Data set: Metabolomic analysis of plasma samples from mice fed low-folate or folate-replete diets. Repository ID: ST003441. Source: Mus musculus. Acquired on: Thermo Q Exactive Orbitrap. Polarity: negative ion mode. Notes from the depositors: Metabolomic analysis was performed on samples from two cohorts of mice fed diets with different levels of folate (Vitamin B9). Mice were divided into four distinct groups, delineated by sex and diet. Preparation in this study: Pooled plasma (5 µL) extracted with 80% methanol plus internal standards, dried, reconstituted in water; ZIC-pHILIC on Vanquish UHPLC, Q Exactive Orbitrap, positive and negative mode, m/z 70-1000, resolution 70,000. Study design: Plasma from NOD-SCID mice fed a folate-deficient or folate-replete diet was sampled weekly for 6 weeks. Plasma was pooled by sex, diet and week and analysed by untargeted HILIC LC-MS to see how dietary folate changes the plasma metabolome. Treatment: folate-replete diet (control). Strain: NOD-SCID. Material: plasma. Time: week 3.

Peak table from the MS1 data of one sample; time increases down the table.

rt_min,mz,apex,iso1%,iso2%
8.53,228.088,3.2e5,-,-
8.53,195.811,3.2e5,-,-
8.53,199.805,2.2e5,-,-
8.53,239.116,1.9e5,-,-
8.53,236.963,1.6e5,-,-
8.53,346.163,1.5e5,21,-
8.53,887.822,1.1e5,-,-
8.53,216.955,9.3e4,-,-
8.53,273.110,8.1e4,-,-
8.53,260.998,7.9e4,-,-
8.53,255.882,7.3e4,-,-
8.53,273.948,5.6e4,-,-
8.53,194.986,5.4e4,-,-
8.53,145.015,4.4e4,-,-
8.55,99.009,3.7e5,-,-
8.55,332.860,3.4e5,12,-
8.55,330.862,2.8e5,18,-
8.55,232.083,2.1e5,-,-
8.55,111.009,1.9e5,-,-
8.55,208.986,1.7e5,-,-
8.55,238.961,1.5e5,-,-
8.55,193.014,1.3e5,-,-
8.55,292.005,7.5e4,-,-
8.55,290.991,7.4e4,-,-
8.55,288.993,6.8e4,-,-
8.55,112.988,6.4e4,-,-
8.55,210.983,6.3e4,-,-
8.55,256.880,5.8e4,-,-
8.55,246.099,5.2e4,-,-
8.55,207.052,4.9e4,-,-
8.55,810.744,3.6e4,-,-
8.55,314.849,3.4e4,-,-
8.57,138.860,2.2e5,-,-
8.57,182.825,1.6e5,-,-
8.57,176.827,1.3e5,-,-
8.57,226.013,1.1e5,-,-
8.57,290.007,8.1e4,-,-
8.57,374.870,7.1e4,-,-
8.57,184.823,6.9e4,-,-
8.57,180.827,6.9e4,-,-
8.57,253.884,5.8e4,-,-
8.57,194.997,5.5e4,-,-
8.57,417.181,5.4e4,-,-
8.57,228.010,5.1e4,-,-
8.57,195.011,4.4e4,-,-
8.57,338.958,4.2e4,-,-
8.57,124.988,3.4e4,-,-
8.57,146.083,3.2e4,-,-
8.59,138.876,3.0e5,-,-
8.59,217.049,2.8e5,-,-
8.59,114.031,1.8e5,-,-
8.59,262.094,1.3e5,-,-
8.59,301.105,1.2e5,-,-
8.59,177.041,1.2e5,-,-
8.59,986.692,1.1e5,-,-
8.59,219.046,9.8e4,-,-
8.59,285.046,8.7e4,-,-
8.59,247.041,8.0e4,-,-
8.59,152.872,7.9e4,-,-
8.59,376.867,5.9e4,-,-
8.59,278.015,5.6e4,-,-
8.59,203.093,5.3e4,-,-
8.59,329.153,5.2e4,-,-
8.59,420.647,4.6e4,-,-
8.59,358.857,4.5e4,-,-
8.59,306.077,4.1e4,-,-
8.59,305.055,3.9e4,-,-
8.59,229.120,3.7e4,-,-
8.61,330.920,4.0e5,30,50
8.61,258.921,3.8e5,-,-
8.61,136.878,2.6e5,-,-
8.61,336.899,2.2e5,20,-
8.61,311.126,1.9e5,-,-
8.61,276.932,1.8e5,-,-
8.61,192.052,1.6e5,-,-
8.61,650.142,1.5e5,40,32
8.61,311.913,1.4e5,-,-
8.61,268.902,1.4e5,-,-
8.61,329.923,1.1e5,-,-
8.61,140.873,1.0e5,-,-
8.61,257.925,1.0e5,-,-
8.61,150.887,9.3e4,-,-
8.61,152.884,9.2e4,-,-
8.61,259.921,7.0e4,-,-
8.61,335.903,6.5e4,-,-
8.61,275.936,6.0e4,-,-
8.61,212.929,5.6e4,-,-
8.61,154.088,4.6e4,-,-
8.61,190.036,4.2e4,-,-
8.61,260.918,4.1e4,-,-
8.63,209.935,3.0e5,10,44
8.63,145.062,1.3e5,-,-
8.63,96.922,9.9e4,-,-
8.63,234.922,9.4e4,-,-
8.63,320.093,9.0e4,-,-
8.63,842.307,8.7e4,-,-
8.63,336.960,6.5e4,-,-
8.63,270.899,6.5e4,-,-
8.63,376.137,4.4e4,-,-
8.65,288.909,4.1e5,-,-
8.65,198.955,2.4e5,-,-
8.65,233.925,1.5e5,-,-
8.65,287.912,1.5e5,-,-
8.65,125.900,9.7e4,-,-
8.65,268.801,8.8e4,-,-
8.65,396.985,8.5e4,-,-
8.65,342.132,7.8e4,-,-
8.65,269.014,6.5e4,-,-
8.65,172.073,6.1e4,-,-
8.65,290.906,5.3e4,-,-
8.65,256.047,5.2e4,-,-
8.65,427.053,4.5e4,-,-
8.65,188.068,4.1e4,-,-
8.67,438.986,2.9e5,20,-
8.67,362.957,2.0e5,36,80
8.67,247.061,1.3e5,-,-
8.67,108.902,9.9e4,-,-
8.67,548.060,9.4e4,-,-
8.67,252.942,5.3e4,-,-
8.67,817.537,4.6e4,-,-
8.67,218.811,4.0e4,-,-
8.67,209.031,3.7e4,-,-
8.69,506.060,2.4e5,-,-
8.69,146.867,2.2e5,-,-
8.69,71.014,2.0e5,-,-
8.69,96.922,1.6e5,-,-
8.69,549.057,1.4e5,-,-
8.69,822.566,1.1e5,-,-
8.69,437.989,1.0e5,-,-
8.69,793.540,1.0e5,-,-
8.69,995.018,1.0e5,-,-
8.69,464.982,9.3e4,-,-
8.69,990.466,9.1e4,150,-
8.69,148.864,9.1e4,-,-
8.69,289.909,7.0e4,-,-
8.69,463.985,7.0e4,-,-
8.69,254.101,5.3e4,-,-
8.69,421.931,5.2e4,-,-
8.69,361.975,4.8e4,-,-
8.69,154.881,4.4e4,-,-
8.69,449.031,4.2e4,-,-
8.69,420.975,3.9e4,-,-
8.69,351.075,3.3e4,-,-
8.71,470.084,3.4e5,-,-
8.71,189.089,2.3e5,-,-
8.71,265.020,1.5e5,-,-
8.71,364.890,1.0e5,-,-
8.71,236.078,7.6e4,-,-
8.71,840.539,7.4e4,-,-
8.71,223.009,6.9e4,-,-
8.71,363.972,5.1e4,-,-
8.71,114.031,3.9e4,-,-
8.73,160.062,2.9e5,-,-
8.73,132.887,2.3e5,-,-
8.73,144.870,2.2e5,-,-
8.73,509.053,1.6e5,-,-
8.73,346.892,1.1e5,-,-
8.73,214.945,1.0e5,-,-
8.73,816.536,8.8e4,-,-
8.73,323.009,6.3e4,-,-
8.75,290.089,1.7e5,-,-
8.75,275.000,1.5e5,-,-
8.75,116.035,1.2e5,-,-
8.75,794.551,1.1e5,-,-
8.75,406.903,9.6e4,-,-
8.75,292.892,8.6e4,-,-
8.75,306.014,8.3e4,-,-
8.75,110.899,8.2e4,-,-
8.76,508.058,1.8e5,-,-
8.76,285.115,1.8e5,-,-
8.76,157.051,1.4e5,-,-
8.76,285.027,1.3e5,-,-
8.76,137.025,6.5e4,-,-
8.76,241.030,6.1e4,-,-
8.78,215.116,2.8e5,-,-
8.78,792.537,2.1e5,-,-
8.78,233.044,1.9e5,-,-
8.78,217.114,1.2e5,-,-
8.78,102.020,1.1e5,-,-
8.78,990.688,1.1e5,-,-
8.78,402.087,7.8e4,-,-
8.78,986.464,6.5e4,-,-
8.78,235.041,6.3e4,-,-
8.78,263.089,5.9e4,-,-
8.80,217.019,3.5e5,-,-
8.80,217.021,2.9e5,-,-
8.80,117.020,2.9e5,-,-
8.80,403.083,2.8e5,27,39
8.80,105.019,2.3e5,-,-
8.80,275.054,1.6e5,-,-
8.80,159.067,1.2e5,-,-
8.80,217.016,9.7e4,-,-
8.80,304.017,9.1e4,-,-
8.80,187.098,8.8e4,-,-
8.80,216.948,6.5e4,-,-
8.80,297.244,6.1e4,-,-
8.80,256.990,5.5e4,-,-
8.80,100.041,4.8e4,-,-
8.80,197.069,4.0e4,-,-
8.82,379.070,3.1e5,22,-
